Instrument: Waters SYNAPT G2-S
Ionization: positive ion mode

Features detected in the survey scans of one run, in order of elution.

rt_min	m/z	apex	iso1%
17.84	421.233	2.0e2	-
17.85	268.179	3.5e2	-
17.86	492.279	3.2e2	-
17.87	205.164	3.1e2	-
17.88	345.283	4.1e2	-
17.88	147.011	4.0e2	-
17.88	140.004	2.3e2	-
17.88	477.258	1.9e2	-
17.88	125.108	1.9e2	-
17.89	176.125	2.9e2	-
17.89	136.063	2.3e2	-
17.90	104.070	2.2e2	-
17.90	448.250	3.8e2	-
17.91	331.212	2.6e2	-
17.94	244.644	1.9e2	-
17.95	279.094	2.0e2	-
17.96	205.162	4.2e2	-
17.96	331.213	3.4e2	-
17.96	194.117	2.0e2	-
17.96	156.078	2.8e2	-
17.97	170.128	3.0e2	-
17.97	136.062	2.8e2	-
17.97	158.012	2.4e2	-
17.98	121.099	2.1e2	-
17.99	274.179	2.7e2	-
17.99	150.112	2.4e2	-
17.99	171.112	3.0e2	-
18.00	189.058	2.1e2	-
18.02	448.250	2.1e2	-
18.02	331.213	2.9e2	-
18.02	447.261	2.3e2	-
18.02	111.092	3.2e2	-
18.02	194.118	2.5e2	-
18.02	492.275	2.2e2	-
18.02	256.964	1.9e2	-
18.03	205.162	3.5e2	-
18.04	158.013	3.2e2	-
18.04	170.129	2.0e2	-
18.04	104.071	2.4e2	-
18.05	308.709	2.4e2	-
18.05	150.113	2.1e2	-
18.05	333.147	2.2e2	-
18.06	136.061	2.1e2	-
18.06	147.012	2.9e2	-
18.06	244.644	2.0e2	-
18.09	345.279	2.1e2	-
18.09	111.092	3.6e2	-
18.09	634.313	2.3e2	-
18.10	492.274	2.4e2	-
18.11	194.116	2.0e2	-
18.11	124.025	2.4e2	-
18.11	244.641	3.2e2	-
18.11	175.627	3.0e2	-
18.11	477.261	2.2e2	-
18.16	104.071	2.1e2	-
18.16	421.234	2.1e2	-
18.17	170.129	4.0e2	-
18.17	205.167	2.1e2	-
18.17	279.093	2.3e2	-
18.17	634.312	2.1e2	-
18.17	158.997	4.2e2	-
18.17	446.273	2.7e2	-
18.17	274.180	2.6e2	-
18.18	688.156	2.9e2	-
18.18	171.112	2.0e2	-
18.18	503.281	2.4e2	-
18.19	140.002	3.9e2	-
18.19	448.253	3.2e2	-
18.20	136.062	2.2e2	-
18.21	634.316	3.7e2	-
18.21	279.095	2.1e2	-
18.21	421.234	1.9e2	-
18.21	331.716	2.6e2	-
18.21	147.013	2.2e2	-
18.21	365.209	2.0e2	-
18.22	345.282	3.2e2	-
18.22	331.213	2.9e2	-
18.23	446.266	4.5e2	-
18.23	158.994	2.3e2	-
18.23	194.117	2.4e2	-
18.24	514.294	2.0e2	-
18.25	175.626	4.1e2	-
18.25	171.113	3.0e2	-
18.25	447.268	2.6e2	-
18.26	158.997	4.5e2	-
18.26	229.048	3.2e2	-
18.26	176.127	2.2e2	-
18.27	121.098	2.3e2	-
18.27	342.720	1.9e2	-
18.28	111.092	2.9e2	-
18.28	634.327	2.4e2	-
18.29	331.217	3.0e2	-
18.29	238.642	2.3e2	-
18.29	688.150	2.4e2	-
18.29	205.666	2.2e2	-
18.29	448.252	2.2e2	-
18.30	492.279	2.6e2	-
18.30	170.128	2.7e2	-
18.31	345.283	3.6e2	-
18.31	477.260	2.0e2	-
18.32	345.280	2.8e2	-
18.32	244.642	1.9e2	-
18.32	331.213	4.3e2	-
18.32	171.113	3.1e2	-
18.33	171.149	3.7e2	-
18.33	274.179	2.5e2	-
18.33	361.178	2.0e2	-
18.33	147.011	3.8e2	-
18.34	513.307	2.5e2	-
18.34	104.071	2.3e2	-
18.37	421.237	2.1e2	-
18.38	111.091	2.9e2	-
18.38	194.117	2.8e2	-
18.40	244.642	2.3e2	-
18.41	345.280	4.1e2	-
18.42	448.254	3.2e2	-
18.43	205.666	2.1e2	-
18.43	477.262	3.0e2	-
18.43	492.279	2.5e2	48
18.43	150.112	2.2e2	-
18.47	448.256	3.1e2	-
18.47	189.059	2.7e2	-
18.47	140.002	3.6e2	-
18.47	331.213	3.1e2	-
18.48	492.276	2.0e2	-
18.48	129.102	2.2e2	-
18.49	448.248	2.6e2	-
18.49	492.283	2.2e2	-
18.50	104.071	2.2e2	-
18.50	274.183	2.2e2	-
18.51	463.247	2.1e2	-
18.51	345.282	3.4e2	-
18.51	171.113	2.7e2	-
18.51	194.118	2.3e2	-
18.52	170.128	2.5e2	-
18.52	205.664	2.1e2	-
18.52	634.310	2.5e2	-
18.53	274.179	2.5e2	-
18.53	448.255	3.9e2	-
18.54	359.160	2.0e2	-
18.54	187.125	2.6e2	-
18.56	147.011	4.5e2	-
18.56	205.163	3.8e2	-
18.56	388.177	2.0e2	-
18.57	244.643	2.5e2	-
18.57	503.281	2.0e2	-
18.57	194.120	1.9e2	-
18.60	421.231	2.6e2	-
18.61	176.128	2.5e2	-
18.62	447.256	4.3e2	-
18.62	274.179	3.0e2	-
18.63	205.162	4.4e2	-
18.63	170.128	3.0e2	-
18.63	268.105	2.5e2	-
18.63	175.627	3.4e2	-
18.64	448.255	3.1e2	-
18.64	147.010	3.6e2	-
18.64	111.092	2.3e2	-
18.64	421.237	2.0e2	-
18.64	447.273	2.1e2	-
18.64	325.210	2.1e2	-
18.65	158.996	4.2e2	-
18.65	171.113	2.4e2	-
18.65	308.711	2.1e2	-
18.65	150.113	2.0e2	-
18.66	477.260	2.6e2	-
18.66	274.180	2.4e2	50
18.67	463.246	2.4e2	-
18.67	634.314	2.6e2	-
18.68	331.217	2.5e2	-
18.69	448.249	2.1e2	-
18.69	111.092	3.8e2	-
18.69	477.262	2.6e2	-
18.69	688.154	2.5e2	-
18.70	104.072	2.3e2	-
18.70	492.284	2.3e2	-
18.72	140.002	4.1e2	-
18.73	463.244	2.4e2	-
18.73	69.035	1.9e2	-
18.73	447.264	2.4e2	31
18.74	634.320	2.2e2	-
18.75	171.149	4.4e2	-
18.75	513.306	2.0e2	-
18.75	158.994	2.8e2	-
18.78	331.212	3.3e2	-
18.78	189.057	3.2e2	-
18.78	244.643	2.0e2	-
18.78	421.236	1.9e2	-
18.78	230.053	1.9e2	-
18.78	325.212	2.2e2	-
18.81	448.256	2.5e2	-
18.83	446.270	4.0e2	-
18.83	158.996	3.7e2	-
18.83	345.283	4.0e2	-
18.83	492.279	2.3e2	-
18.83	513.308	1.9e2	-
18.84	150.111	1.9e2	-
18.84	149.024	1.9e2	-
18.84	170.129	2.6e2	-
18.85	446.270	3.1e2	-
18.85	104.071	2.0e2	-
18.85	331.214	3.5e2	45
18.87	491.285	2.8e2	-
18.87	147.010	4.1e2	-
18.87	205.162	3.7e2	-
18.87	558.318	2.2e2	-
18.88	150.113	3.0e2	-
18.89	361.178	2.2e2	-
18.89	634.320	2.0e2	-
18.89	274.180	3.0e2	-
18.89	205.665	2.0e2	-
18.90	448.253	2.4e2	-
18.91	124.024	2.1e2	-
18.91	189.059	2.3e2	-
18.91	171.113	3.4e2	-
18.92	111.091	2.4e2	-
18.92	244.642	2.4e2	-
18.92	446.259	2.2e2	-
18.92	194.117	2.1e2	-
18.93	345.282	2.5e2	-
18.93	111.093	2.0e2	-
18.94	279.094	2.3e2	-
18.94	136.062	2.1e2	-
18.94	171.116	2.4e2	-
18.95	189.058	2.4e2	-
18.95	292.139	2.0e2	-
18.95	446.274	2.0e2	-
18.97	244.644	2.3e2	-
18.97	158.012	2.7e2	-
18.97	421.236	2.4e2	-
18.97	205.663	2.0e2	-
18.97	325.159	2.0e2	-
18.98	345.285	3.2e2	-
18.98	129.102	1.9e2	-
19.00	448.251	2.4e2	-
19.00	634.317	3.4e2	-
19.00	171.149	3.4e2	-
19.00	279.092	2.6e2	-
19.03	171.113	2.3e2	-
19.04	448.257	3.1e2	-
19.04	158.997	4.1e2	-
19.04	111.092	3.8e2	-
19.04	170.129	3.4e2	-
19.06	111.092	4.3e2	-
19.06	345.282	4.2e2	-
19.06	140.002	4.1e2	-
19.07	104.071	3.0e2	-
19.08	170.129	2.4e2	-
19.08	175.626	4.3e2	-
19.08	150.112	2.4e2	-
19.09	514.292	2.4e2	-
19.10	331.213	3.2e2	-
19.11	634.315	2.7e2	39
19.12	147.011	4.3e2	-
19.12	244.644	2.2e2	-
19.13	274.181	2.2e2	-
19.14	345.282	3.5e2	-
19.14	170.131	2.0e2	-
19.15	421.237	2.2e2	-
19.15	274.179	3.2e2	-
19.15	325.211	2.0e2	-
19.16	345.277	2.1e2	-
19.17	291.134	3.0e2	-
19.17	492.275	2.8e2	-
19.18	634.313	2.6e2	-
19.18	447.271	2.0e2	-
19.18	125.108	2.0e2	-
19.18	147.010	3.8e2	-
19.18	111.092	3.0e2	-
19.21	205.162	3.7e2	-
19.21	171.112	2.7e2	-
19.21	274.180	3.8e2	-
19.21	147.012	2.3e2	-
19.21	503.277	1.9e2	-
19.22	448.253	2.6e2	-
19.22	558.314	2.0e2	-
19.22	158.013	2.5e2	-
19.25	634.316	2.6e2	-
19.25	171.113	2.6e2	-
19.25	104.071	2.3e2	-
19.26	147.011	3.8e2	-
19.26	205.162	2.7e2	-
19.28	448.264	2.3e2	-
19.29	345.280	2.6e2	-
19.29	432.202	2.5e2	-
19.29	448.251	2.4e2	-
19.29	688.154	2.1e2	-
19.30	274.178	3.0e2	-
19.30	463.244	2.4e2	-
19.30	447.268	2.0e2	-
19.31	205.162	3.7e2	-
19.31	331.211	2.8e2	-
19.32	345.284	3.1e2	-
19.32	170.128	2.6e2	-
19.33	189.058	1.9e2	-
19.34	345.282	4.1e2	-
19.34	274.181	2.2e2	-
19.34	477.260	1.9e2	-
19.35	279.091	3.2e2	-
19.36	171.148	3.1e2	-
19.36	150.113	2.3e2	-
19.36	446.272	1.9e2	-
19.37	491.281	3.8e2	-
19.37	104.071	2.4e2	-
19.38	447.267	2.6e2	-
19.39	331.714	1.9e2	-
19.39	244.644	2.5e2	-
19.41	244.640	2.5e2	-
19.41	477.263	2.7e2	-
19.41	292.139	2.5e2	-
19.41	331.211	3.4e2	-
19.42	171.113	3.9e2	-
19.42	688.155	2.4e2	-
19.42	274.177	2.7e2	-
19.43	268.179	2.1e2	-
19.47	279.093	2.3e2	-
19.47	447.268	2.5e2	-
19.47	421.234	2.4e2	-
19.47	331.216	2.6e2	-
19.47	175.627	3.5e2	-
19.48	147.011	3.3e2	-
19.48	230.053	2.3e2	-
19.49	477.259	2.8e2	36
19.49	463.246	1.9e2	-
19.50	291.140	2.5e2	-
19.50	634.312	3.0e2	-
19.50	175.624	2.9e2	-
19.50	150.113	2.3e2	-
19.50	59.061	2.0e2	-
19.51	274.179	2.6e2	-
19.51	104.071	2.3e2	-
19.51	205.162	4.4e2	-
19.52	244.644	3.3e2	-
19.52	199.181	2.4e2	-
19.52	421.232	1.9e2	-
19.52	158.012	2.3e2	-
19.53	170.130	4.4e2	-
19.53	448.252	3.6e2	-
19.54	291.140	2.9e2	-
19.54	279.093	2.6e2	-
19.54	125.108	1.9e2	-
19.57	111.091	3.8e2	-
19.58	291.138	2.7e2	-
19.59	170.128	2.5e2	-
19.59	448.252	2.7e2	-
19.59	333.151	2.1e2	-
19.60	244.641	3.7e2	-
19.60	331.213	3.6e2	-
19.60	447.270	3.4e2	-
19.60	147.011	3.8e2	-
19.60	176.124	2.9e2	-
19.60	492.280	2.1e2	-
19.60	308.706	2.0e2	-
19.61	634.317	2.7e2	-
19.62	111.092	3.3e2	-
19.63	140.002	4.4e2	-
19.63	147.012	3.4e2	-
19.64	104.071	1.9e2	-
19.64	205.664	3.2e2	-
19.65	558.317	2.3e2	-
19.65	194.117	2.3e2	-
19.68	171.149	4.0e2	-
19.69	274.177	2.3e2	-
19.71	205.162	4.2e2	-
19.71	274.180	3.0e2	-
19.71	124.041	2.0e2	-
19.71	268.105	1.9e2	-
19.71	448.253	3.8e2	-
19.71	170.128	2.6e2	-
19.71	129.101	2.1e2	-
19.71	421.238	2.2e2	-
19.73	359.164	2.2e2	-
19.74	216.067	2.4e2	-
19.75	175.625	4.3e2	-
19.75	205.663	2.1e2	-
19.77	175.626	4.0e2	-
19.78	492.279	2.8e2	-
19.78	529.301	2.0e2	-
19.79	150.113	2.2e2	-
19.79	514.294	2.0e2	-
19.79	171.113	2.8e2	-
19.79	194.119	2.0e2	-
19.80	104.071	1.9e2	-
19.80	111.091	3.3e2	-
19.80	244.643	2.7e2	-
19.81	325.156	2.4e2	-
19.81	158.013	3.8e2	-
19.82	274.179	2.9e2	-
19.83	477.263	2.2e2	-
19.84	448.249	2.5e2	-
19.84	345.285	2.3e2	-
19.84	447.270	2.5e2	-
19.84	688.155	2.0e2	-
19.85	492.278	2.8e2	-
19.87	361.182	2.5e2	-
19.87	104.071	2.8e2	-
19.91	448.255	3.5e2	-
19.91	359.163	2.3e2	-
19.91	325.212	1.9e2	-
19.92	634.314	2.1e2	-
